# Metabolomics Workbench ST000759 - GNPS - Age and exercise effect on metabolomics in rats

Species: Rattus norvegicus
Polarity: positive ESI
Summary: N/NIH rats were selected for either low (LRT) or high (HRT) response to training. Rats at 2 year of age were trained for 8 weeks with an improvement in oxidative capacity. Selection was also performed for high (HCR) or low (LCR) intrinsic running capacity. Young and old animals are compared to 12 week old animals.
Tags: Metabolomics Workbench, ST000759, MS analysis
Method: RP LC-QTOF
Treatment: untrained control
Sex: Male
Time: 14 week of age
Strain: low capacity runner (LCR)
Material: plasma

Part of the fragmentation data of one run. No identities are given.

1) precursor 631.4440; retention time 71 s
LARGE [over 30%]: 544.3402
MEDIUM [5 to 30%]: 184.0739
SMALL [up to 5%]: 526.3305

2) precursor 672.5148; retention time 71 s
LARGE [over 30%]: 274.2743	655.3195
MEDIUM [5 to 30%]: 590.3221	672.5162	599.2567	531.2484	509.2054	544.3412	612.2973	543.1953

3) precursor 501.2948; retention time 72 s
LARGE [over 30%]: 501.2903	59.0630	102.1301
MEDIUM [5 to 30%]: 103.1310	402.2507	399.2472	119.0920
SMALL [up to 5%]: 419.2008	184.0773	419.1863

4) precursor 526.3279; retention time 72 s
LARGE [over 30%]: 385.2742	467.2766
MEDIUM [5 to 30%]: 508.2796	104.1088	337.2722
SMALL [up to 5%]: 327.2012	524.6880

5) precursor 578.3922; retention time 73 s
LARGE [over 30%]: 520.3405
MEDIUM [5 to 30%]: 184.0731	578.3929	502.3284

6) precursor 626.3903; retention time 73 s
LARGE [over 30%]: 568.3402
MEDIUM [5 to 30%]: 626.3917	184.0728	550.3315

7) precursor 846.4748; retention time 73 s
LARGE [over 30%]: 582.2995	566.3336	846.4692	583.2978	606.3010	542.3198	543.3252	483.2521	567.3232	558.3012

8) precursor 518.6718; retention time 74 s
LARGE [over 30%]: 184.0736	459.2505	455.1882
MEDIUM [5 to 30%]: 313.2681	516.3104	501.2680	500.3038	88.1093	104.1082	415.2234

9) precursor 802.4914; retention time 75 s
LARGE [over 30%]: 542.3225	802.4855	543.3257
MEDIUM [5 to 30%]: 483.2516	566.3112	520.3380	742.2662	484.2486	507.2392	544.3345

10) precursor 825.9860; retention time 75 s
LARGE [over 30%]: 566.3217	542.3201	825.9840
MEDIUM [5 to 30%]: 507.2426	483.2477	590.3097	582.2809	590.3397

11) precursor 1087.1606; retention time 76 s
LARGE [over 30%]: 1087.1549
MEDIUM [5 to 30%]: 544.3400	1064.6768
SMALL [up to 5%]: 1063.6681	566.3193	567.3247	520.3365	542.3210	543.3200	568.3369

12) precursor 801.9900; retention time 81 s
LARGE [over 30%]: 542.3198	801.9829
MEDIUM [5 to 30%]: 483.2488	566.3202	518.3226

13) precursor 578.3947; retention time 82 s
LARGE [over 30%]: 520.3400
MEDIUM [5 to 30%]: 578.3934	184.0737	502.3286

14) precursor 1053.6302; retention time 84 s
LARGE [over 30%]: 1053.6306
MEDIUM [5 to 30%]: 534.2950	558.2970
SMALL [up to 5%]: 475.2211	499.2234	542.3215	1050.2543

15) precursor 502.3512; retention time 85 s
LARGE [over 30%]: 502.3493
MEDIUM [5 to 30%]: 443.2731	485.3463	361.2732	313.2731	359.2072
SMALL [up to 5%]: 484.2809	88.1133	319.2848	291.2313

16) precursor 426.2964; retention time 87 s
LARGE [over 30%]: 88.1132	100.1137	355.2599
MEDIUM [5 to 30%]: 409.3387	373.2793	59.0644	391.2793	367.1909	327.2928	318.1977

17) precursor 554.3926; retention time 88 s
LARGE [over 30%]: 496.3395
MEDIUM [5 to 30%]: 184.0732	554.3926	478.3281

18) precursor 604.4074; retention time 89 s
LARGE [over 30%]: 546.3542
MEDIUM [5 to 30%]: 604.4075	184.0728	528.3430

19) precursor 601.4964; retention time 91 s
LARGE [over 30%]: 416.2569	415.2547	133.0866
MEDIUM [5 to 30%]: 584.4442	519.3239	177.1126	89.0615	134.0895	221.1379	178.1165

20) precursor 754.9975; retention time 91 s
LARGE [over 30%]: 518.3216	496.3400	754.9908
MEDIUM [5 to 30%]: 459.2505	184.0747	478.3340
SMALL [up to 5%]: 104.1083

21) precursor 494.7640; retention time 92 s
LARGE [over 30%]: 184.0699	228.9993	478.3286	125.0091	88.1138	183.0451
MEDIUM [5 to 30%]: 435.1854	184.0758	166.0576

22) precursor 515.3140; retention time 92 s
LARGE [over 30%]: 515.3131
MEDIUM [5 to 30%]: 478.3305	104.1082	485.7749
SMALL [up to 5%]: 431.1880	313.2705	478.2535	162.9440	419.2580	240.0972

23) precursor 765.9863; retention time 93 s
LARGE [over 30%]: 518.3212
MEDIUM [5 to 30%]: 765.9841	459.2489

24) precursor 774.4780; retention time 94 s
LARGE [over 30%]: 534.2969	518.3275	774.4753	535.3040
MEDIUM [5 to 30%]: 496.3395	714.2678	519.3333	475.2135	611.1571	535.2793

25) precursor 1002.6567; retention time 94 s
LARGE [over 30%]: 1002.6570
MEDIUM [5 to 30%]: 991.6724	496.3401
SMALL [up to 5%]: 518.3217	754.9924	999.4555

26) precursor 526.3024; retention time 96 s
LARGE [over 30%]: 526.3051	518.3217
MEDIUM [5 to 30%]: 104.1071	459.2448	327.1995	186.0782	475.2210	184.0748	509.4005	508.3641

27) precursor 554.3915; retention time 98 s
LARGE [over 30%]: 496.3407
MEDIUM [5 to 30%]: 554.3940	184.0740	478.3306

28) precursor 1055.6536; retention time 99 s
LARGE [over 30%]: 1055.6458
MEDIUM [5 to 30%]: 560.3120	534.2951
SMALL [up to 5%]: 522.3528	501.2372	523.3610	475.2213	544.3307	1039.6676	518.3196

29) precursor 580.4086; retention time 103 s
LARGE [over 30%]: 522.3549
MEDIUM [5 to 30%]: 580.4078	184.0731	504.3438

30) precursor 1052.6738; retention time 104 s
LARGE [over 30%]: 1052.6814	544.3347	1039.6654
MEDIUM [5 to 30%]: 518.3196	522.3497
SMALL [up to 5%]: 496.3458	560.3091	523.3601	1050.6906	485.2577

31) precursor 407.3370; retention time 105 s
LARGE [over 30%]: 347.1856	239.1472	88.1128	133.0849
MEDIUM [5 to 30%]: 325.2059	214.9588	89.1147	100.1155	389.3292	308.2625

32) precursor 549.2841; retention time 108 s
LARGE [over 30%]: 549.2908	184.0731	59.0634
MEDIUM [5 to 30%]: 531.3635	490.2414	185.0776	104.1076	435.1629	489.2363
SMALL [up to 5%]: 437.1960

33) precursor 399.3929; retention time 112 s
LARGE [over 30%]: 336.3271	299.1622
MEDIUM [5 to 30%]: 319.2997	199.0735	381.3208	256.9597	301.2864	312.2265	55.0545
SMALL [up to 5%]: 81.0688

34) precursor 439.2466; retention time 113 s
LARGE [over 30%]: 439.2497	319.1942
MEDIUM [5 to 30%]: 379.2151	422.3560	135.0800	263.1272	207.1006	239.1476
SMALL [up to 5%]: 421.2925	107.0869

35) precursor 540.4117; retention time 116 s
LARGE [over 30%]: 482.3585
MEDIUM [5 to 30%]: 532.3370	510.3532	104.1065
SMALL [up to 5%]: 184.0723	327.1998	473.2728

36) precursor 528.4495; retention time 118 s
LARGE [over 30%]: 329.2059	328.2048	511.4097	327.2021
MEDIUM [5 to 30%]: 133.0853	89.0601	134.0894	177.1117	178.1162	511.1914

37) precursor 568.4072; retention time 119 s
LARGE [over 30%]: 510.3548
MEDIUM [5 to 30%]: 568.4071	184.0728	492.3416

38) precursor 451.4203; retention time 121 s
LARGE [over 30%]: 434.1565	352.3192
MEDIUM [5 to 30%]: 451.4247	100.1125	335.2949

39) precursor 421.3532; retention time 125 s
LARGE [over 30%]: 421.3479	239.1470	361.2204
MEDIUM [5 to 30%]: 133.0837	89.0602	256.9979	338.1794	377.2231	177.1144	300.9958

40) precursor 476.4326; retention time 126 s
LARGE [over 30%]: 296.1979	295.1942	476.4302	356.2195
MEDIUM [5 to 30%]: 355.2133	100.1127	356.2491	355.2542	459.2627	416.2798

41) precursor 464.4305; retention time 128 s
LARGE [over 30%]: 464.4325	88.1132	292.2976	310.3121
MEDIUM [5 to 30%]: 446.3044
SMALL [up to 5%]: 171.1417

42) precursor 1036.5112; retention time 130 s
LARGE [over 30%]: 531.2739	548.2988	1036.5062
MEDIUM [5 to 30%]: 397.1981

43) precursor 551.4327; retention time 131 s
LARGE [over 30%]: 295.1960	551.4344	534.2872
MEDIUM [5 to 30%]: 119.0858	184.0737	120.0894
SMALL [up to 5%]: 414.1987

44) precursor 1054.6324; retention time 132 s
LARGE [over 30%]: 524.3720
MEDIUM [5 to 30%]: 1054.6385	184.0730

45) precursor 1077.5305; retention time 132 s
LARGE [over 30%]: 546.3527	547.3567
MEDIUM [5 to 30%]: 589.3261	487.2778	488.2831

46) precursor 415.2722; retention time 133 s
LARGE [over 30%]: 295.1947
MEDIUM [5 to 30%]: 355.2166	355.2523

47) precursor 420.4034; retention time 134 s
LARGE [over 30%]: 88.1135	420.4045
MEDIUM [5 to 30%]: 325.0377	171.1360	403.3127	403.1406
SMALL [up to 5%]: 266.9932	313.0027

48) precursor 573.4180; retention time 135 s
LARGE [over 30%]: 453.1815
MEDIUM [5 to 30%]: 368.3280	514.3043	543.3368	548.3666	487.2878	146.9813	555.3400	514.2847	104.1072

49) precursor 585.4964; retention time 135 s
LARGE [over 30%]: 372.2309	371.2289	133.0862
MEDIUM [5 to 30%]: 568.4490	527.3793	177.1113	89.0608	134.0893	178.1160	554.3354

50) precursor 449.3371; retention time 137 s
LARGE [over 30%]: 449.3391	59.0628
SMALL [up to 5%]: 432.3579	414.3384

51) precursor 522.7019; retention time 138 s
LARGE [over 30%]: 184.0716
MEDIUM [5 to 30%]: 504.3427	104.1126	339.2821	132.1382

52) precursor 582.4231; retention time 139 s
LARGE [over 30%]: 524.3712
MEDIUM [5 to 30%]: 582.4242	184.0736	506.3615

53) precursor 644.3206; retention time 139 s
LARGE [over 30%]: 644.3183	541.2230	562.3270	546.3580
MEDIUM [5 to 30%]: 459.2803	487.2834	503.2536	481.2125	262.0816	584.3229

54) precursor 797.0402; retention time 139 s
LARGE [over 30%]: 546.3516	524.3703	797.0357
MEDIUM [5 to 30%]: 487.2788	506.3580
SMALL [up to 5%]: 184.0736

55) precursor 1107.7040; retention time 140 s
LARGE [over 30%]: 1049.7405	1107.6954
MEDIUM [5 to 30%]: 546.3531	1048.7318	524.3665	1077.7073	1048.7560
SMALL [up to 5%]: 1070.7257	1047.7277	547.3621

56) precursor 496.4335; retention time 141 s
LARGE [over 30%]: 283.1754	479.3953
MEDIUM [5 to 30%]: 133.0861	89.0609	177.1116	184.0734

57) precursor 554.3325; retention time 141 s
LARGE [over 30%]: 537.1927	377.0920	554.3363	433.1540
MEDIUM [5 to 30%]: 321.0292	546.3482	496.3367	481.1294	487.2769	147.0190

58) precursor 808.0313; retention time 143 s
LARGE [over 30%]: 546.3533
MEDIUM [5 to 30%]: 808.0309	487.2784

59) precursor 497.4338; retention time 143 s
LARGE [over 30%]: 283.1753	284.1788	480.3982
MEDIUM [5 to 30%]: 133.0863	89.0614	177.1123	134.0892	178.1152
SMALL [up to 5%]: 184.0739	90.0643

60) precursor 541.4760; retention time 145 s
LARGE [over 30%]: 327.2019	328.2055	524.4246	133.0863
MEDIUM [5 to 30%]: 89.0610	177.1125	134.0900	178.1158
SMALL [up to 5%]: 283.1759
